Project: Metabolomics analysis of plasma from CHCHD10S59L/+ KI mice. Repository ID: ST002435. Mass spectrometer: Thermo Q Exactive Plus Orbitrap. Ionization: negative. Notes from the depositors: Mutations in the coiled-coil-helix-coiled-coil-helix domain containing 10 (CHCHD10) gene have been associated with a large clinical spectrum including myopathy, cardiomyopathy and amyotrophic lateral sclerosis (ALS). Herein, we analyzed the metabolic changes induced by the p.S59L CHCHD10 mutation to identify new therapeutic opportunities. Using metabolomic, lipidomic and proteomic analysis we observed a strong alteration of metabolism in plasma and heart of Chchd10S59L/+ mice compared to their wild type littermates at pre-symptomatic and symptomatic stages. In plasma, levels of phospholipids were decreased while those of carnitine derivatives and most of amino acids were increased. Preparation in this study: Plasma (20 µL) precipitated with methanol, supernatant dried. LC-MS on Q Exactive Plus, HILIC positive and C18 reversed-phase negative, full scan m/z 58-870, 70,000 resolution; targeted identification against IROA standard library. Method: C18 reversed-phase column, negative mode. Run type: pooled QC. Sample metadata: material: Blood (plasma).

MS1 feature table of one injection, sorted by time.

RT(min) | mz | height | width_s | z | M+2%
0.76 | 212.921 | 6.2e5 | 3 | - | -
0.76 | 790.814 | 5.4e5 | 5 | 1 | -
0.76 | 712.795 | 5.0e5 | 4 | 1 | 19
0.76 | 752.730 | 4.8e5 | 3 | - | -
0.76 | 841.285 | 3.9e5 | 4 | 1 | -
0.76 | 450.830 | 2.8e5 | 3 | - | -
0.76 | 838.736 | 2.8e5 | 2 | - | -
0.76 | 815.278 | 2.8e5 | 4 | 1 | -
0.76 | 765.310 | 2.6e5 | 3 | 1 | -
0.76 | 213.085 | 2.5e5 | 9 | - | -
0.76 | 662.827 | 2.4e5 | 4 | - | -
0.76 | 850.815 | 2.0e5 | 5 | - | -
0.76 | 867.292 | 1.7e5 | 4 | 2 | -
0.76 | 504.842 | 1.7e5 | 3 | - | -
0.76 | 656.792 | 1.6e5 | 4 | - | -
0.76 | 756.276 | 1.6e5 | 2 | - | -
0.77 | 790.769 | 1.1e6 | 4 | 1 | 17
0.77 | 600.781 | 1.0e6 | 3 | - | -
0.77 | 806.789 | 9.8e5 | 4 | - | -
0.77 | 746.789 | 9.4e5 | 3 | - | -
0.77 | 696.821 | 6.1e5 | 4 | 1 | -
0.77 | 820.717 | 6.0e5 | 3 | - | -
0.77 | 866.789 | 5.6e5 | 4 | - | -
0.77 | 754.775 | 5.1e5 | 3 | - | -
0.77 | 831.749 | 4.5e5 | 3 | - | -
0.77 | 865.743 | 4.4e5 | 4 | - | -
0.77 | 532.793 | 4.1e5 | 3 | - | -
0.77 | 741.850 | 3.7e5 | 6 | - | -
0.77 | 864.743 | 3.6e5 | 3 | - | -
0.77 | 825.812 | 3.4e5 | 6 | - | -
0.77 | 797.756 | 3.2e5 | 3 | - | -
0.77 | 684.742 | 3.2e5 | 3 | - | -
0.77 | 602.779 | 3.1e5 | 4 | - | -
0.77 | 822.716 | 3.0e5 | 3 | - | -
0.77 | 754.729 | 2.7e5 | 4 | - | -
0.77 | 731.317 | 2.7e5 | 3 | - | -
0.77 | 808.792 | 2.6e5 | 2 | - | -
0.77 | 781.284 | 2.5e5 | 2 | - | -
0.77 | 534.792 | 2.2e5 | 2 | - | -
0.77 | 799.304 | 2.2e5 | 4 | - | -
0.77 | 232.987 | 2.0e5 | 5 | - | -
0.77 | 782.783 | 2.0e5 | 2 | - | -
0.77 | 678.802 | 1.8e5 | 5 | - | -
0.77 | 670.767 | 5.8e5 | 3 | - | -
0.77 | 739.802 | 4.4e5 | 3 | 1 | -
0.77 | 826.810 | 3.3e5 | 5 | - | -
0.77 | 823.265 | 2.5e5 | 4 | - | -
0.78 | 173.104 | 5.1e5 | 2 | - | -
0.78 | 521.914 | 4.1e5 | 6 | - | -
0.78 | 222.049 | 3.3e5 | 3 | - | -
0.78 | 773.297 | 3.1e5 | 4 | - | -
0.78 | 857.258 | 2.8e5 | 2 | - | -
0.78 | 241.092 | 3.7e5 | 3 | - | -
0.78 | 475.921 | 1.6e5 | 2 | - | -
0.79 | 391.959 | 3.1e5 | 1 | - | -
0.79 | 132.922 | 2.7e5 | 1 | - | -
0.79 | 323.972 | 2.5e5 | 2 | - | -
0.79 | 292.003 | 2.3e5 | 2 | - | -
0.79 | 527.934 | 2.3e5 | 2 | - | -
0.79 | 543.909 | 1.9e5 | 2 | - | -
0.79 | 611.896 | 1.8e5 | 2 | - | -
0.79 | 835.831 | 1.7e5 | 2 | - | -
0.79 | 407.933 | 1.7e5 | 2 | - | -
0.79 | 187.996 | 1.6e5 | 2 | - | -
0.79 | 568.961 | 9.0e5 | 2 | 1 | -
0.79 | 631.868 | 6.2e5 | 2 | - | -
0.79 | 720.910 | 5.8e5 | 2 | - | -
0.79 | 156.027 | 5.3e5 | 4 | - | -
0.79 | 615.894 | 4.7e5 | 2 | - | -
0.79 | 668.897 | 4.1e5 | 2 | - | -
0.79 | 552.988 | 3.8e5 | 2 | - | -
0.79 | 307.998 | 3.7e5 | 2 | - | -
0.79 | 788.898 | 3.4e5 | 2 | - | -
0.79 | 736.885 | 3.3e5 | 2 | - | -
0.79 | 375.985 | 2.9e5 | 2 | - | -
0.79 | 804.872 | 2.7e5 | 2 | - | -
0.79 | 820.846 | 2.4e5 | 1 | - | -
0.79 | 783.821 | 2.4e5 | 4 | - | -
0.79 | 240.010 | 2.1e5 | 2 | - | -
0.79 | 579.927 | 2.0e5 | 2 | - | -
0.79 | 443.952 | 1.9e5 | 1 | - | -
0.79 | 359.991 | 1.9e5 | 2 | - | -
0.79 | 239.065 | 1.9e5 | 3 | - | -
0.79 | 851.805 | 1.9e5 | 2 | - | -
0.79 | 443.973 | 1.8e5 | 1 | - | -
0.79 | 751.869 | 1.8e5 | 2 | - | -
0.79 | 167.043 | 1.8e5 | 2 | - | -
0.79 | 171.077 | 1.7e5 | 2 | - | -
0.79 | 459.948 | 1.7e5 | 2 | - | -
0.79 | 511.940 | 1.5e5 | 2 | - | -
0.80 | 417.012 | 1.1e6 | 2 | 1 | -
0.80 | 500.974 | 9.6e5 | 2 | 1 | 10
0.80 | 229.023 | 8.9e5 | 3 | - | -
0.80 | 584.935 | 7.8e5 | 2 | 1 | 15
0.80 | 427.905 | 7.7e5 | 3 | - | -
0.80 | 547.907 | 7.7e5 | 2 | - | -
0.80 | 516.948 | 7.1e5 | 2 | - | -
0.80 | 448.960 | 6.8e5 | 2 | - | -
0.80 | 563.880 | 6.7e5 | 2 | - | -
0.80 | 652.923 | 6.0e5 | 2 | - | -
0.80 | 199.033 | 5.8e5 | 2 | - | -
0.80 | 485.000 | 5.7e5 | 2 | - | -
0.80 | 636.949 | 5.6e5 | 2 | - | -
0.80 | 359.918 | 4.5e5 | 2 | - | -
0.80 | 380.973 | 4.0e5 | 2 | - | -
0.80 | 699.856 | 3.9e5 | 2 | - | -
0.80 | 600.909 | 3.6e5 | 2 | - | -
0.80 | 767.843 | 3.4e5 | 2 | - | -
0.80 | 647.842 | 3.3e5 | 2 | - | -
0.80 | 683.882 | 3.1e5 | 2 | - | -
0.80 | 704.937 | 3.1e5 | 2 | - | -
0.80 | 620.975 | 2.9e5 | 2 | - | -
0.80 | 541.950 | 2.4e5 | 2 | - | -
0.80 | 565.879 | 1.9e5 | 2 | - | -
0.80 | 489.937 | 1.6e5 | 3 | - | -
0.80 | 395.957 | 9.6e5 | 3 | 1 | -
0.80 | 207.968 | 7.7e5 | 4 | - | -
0.80 | 479.919 | 7.6e5 | 3 | - | -
0.80 | 495.893 | 6.6e5 | 2 | - | -
0.80 | 322.014 | 6.2e5 | 2 | - | -
0.80 | 463.945 | 5.8e5 | 2 | - | -
0.80 | 254.026 | 5.4e5 | 2 | - | -
0.80 | 297.011 | 5.0e5 | 3 | - | -
0.80 | 275.956 | 4.1e5 | 3 | - | -
0.80 | 715.830 | 3.5e5 | 2 | - | -
0.80 | 405.975 | 3.5e5 | 2 | 1 | -
0.80 | 579.855 | 3.1e5 | 2 | - | -
0.80 | 532.921 | 3.1e5 | 2 | - | -
0.80 | 473.963 | 2.9e5 | 2 | - | -
0.80 | 360.046 | 2.8e5 | 3 | - | -
0.80 | 531.933 | 2.8e5 | 2 | - | -
0.80 | 511.867 | 2.7e5 | 2 | - | -
0.80 | 265.048 | 2.4e5 | 3 | - | -
0.80 | 557.924 | 2.3e5 | 2 | 1 | -
0.80 | 79.956 | 2.2e5 | 2 | - | -
0.80 | 313.114 | 2.0e5 | 2 | - | -
0.80 | 457.989 | 2.0e5 | 2 | - | -
0.80 | 387.965 | 1.7e5 | 2 | - | -
0.80 | 573.898 | 1.7e5 | 1 | - | -
0.80 | 413.929 | 1.6e5 | 2 | - | -
0.80 | 579.983 | 1.6e5 | 2 | - | -
0.80 | 337.988 | 4.0e5 | 2 | 1 | -
0.80 | 390.001 | 3.3e5 | 2 | - | -
0.80 | 421.949 | 2.3e5 | 2 | - | -
0.80 | 625.912 | 2.0e5 | 1 | - | -
0.80 | 525.976 | 1.8e5 | 2 | - | -
0.80 | 599.920 | 1.7e5 | 1 | - | -
0.81 | 292.059 | 4.6e5 | 3 | - | -
0.81 | 202.012 | 3.3e5 | 2 | - | -
0.81 | 428.033 | 1.9e5 | 2 | - | -
0.81 | 446.039 | 1.8e5 | 2 | - | -
0.81 | 168.027 | 5.1e5 | 3 | - | -
0.81 | 310.064 | 4.3e5 | 2 | - | -
0.81 | 304.003 | 2.9e5 | 2 | - | -
0.81 | 378.051 | 2.4e5 | 3 | - | -
0.81 | 394.025 | 2.1e5 | 2 | - | -
0.82 | 271.004 | 3.6e5 | 3 | - | -
0.82 | 319.977 | 2.9e5 | 2 | - | -
0.82 | 214.033 | 2.8e5 | 4 | - | -
0.82 | 326.038 | 2.4e5 | 2 | - | -
0.82 | 187.041 | 2.3e5 | 3 | - | -
0.82 | 361.037 | 1.8e5 | 2 | - | -
0.82 | 308.033 | 1.7e5 | 3 | - | -
0.82 | 590.026 | 1.7e5 | 2 | - | -
0.82 | 359.120 | 7.1e5 | 5 | - | -
0.82 | 236.015 | 6.1e5 | 3 | - | -
0.82 | 309.023 | 4.8e5 | 3 | - | -
0.82 | 83.012 | 3.9e5 | 1 | - | -
0.82 | 454.050 | 3.4e5 | 3 | - | -
0.82 | 553.962 | 2.4e5 | 1 | - | -
0.82 | 361.024 | 2.3e5 | 2 | - | -
0.82 | 258.050 | 2.2e5 | 2 | - | -
0.82 | 569.935 | 2.1e5 | 1 | - | -
0.82 | 74.023 | 1.9e5 | 3 | - | -
0.82 | 509.924 | 1.8e5 | 2 | - | -
0.82 | 365.973 | 1.7e5 | 2 | - | -
0.82 | 228.064 | 1.6e5 | 4 | - | -
0.83 | 334.025 | 6.3e5 | 2 | - | -
0.83 | 214.023 | 5.9e5 | 2 | - | -
0.83 | 417.986 | 5.1e5 | 2 | - | -
0.83 | 277.059 | 4.9e5 | 2 | - | -
0.83 | 438.076 | 4.4e5 | 3 | - | -
0.83 | 79.956 | 3.4e5 | 2 | - | -
0.83 | 485.974 | 3.2e5 | 2 | - | -
0.83 | 522.038 | 2.5e5 | 3 | - | -
0.83 | 112.050 | 2.3e5 | 2 | - | -
0.83 | 376.998 | 2.2e5 | 1 | - | -
0.83 | 193.990 | 2.2e5 | 3 | - | -
0.83 | 429.009 | 2.1e5 | 1 | - | -
0.83 | 345.047 | 2.1e5 | 1 | - | -
0.83 | 115.027 | 1.9e5 | 2 | - | -
0.83 | 266.037 | 6.1e5 | 3 | - | -
0.83 | 402.012 | 3.3e5 | 2 | - | -
0.83 | 241.023 | 2.6e5 | 3 | - | -
0.83 | 282.011 | 2.5e5 | 2 | - | -
0.83 | 283.114 | 2.0e5 | 1 | - | -
0.83 | 457.911 | 1.6e5 | 1 | - | -
0.84 | 370.089 | 9.5e5 | 3 | - | -
0.84 | 75.007 | 6.8e5 | 2 | - | -
0.84 | 232.026 | 6.0e5 | 3 | - | -
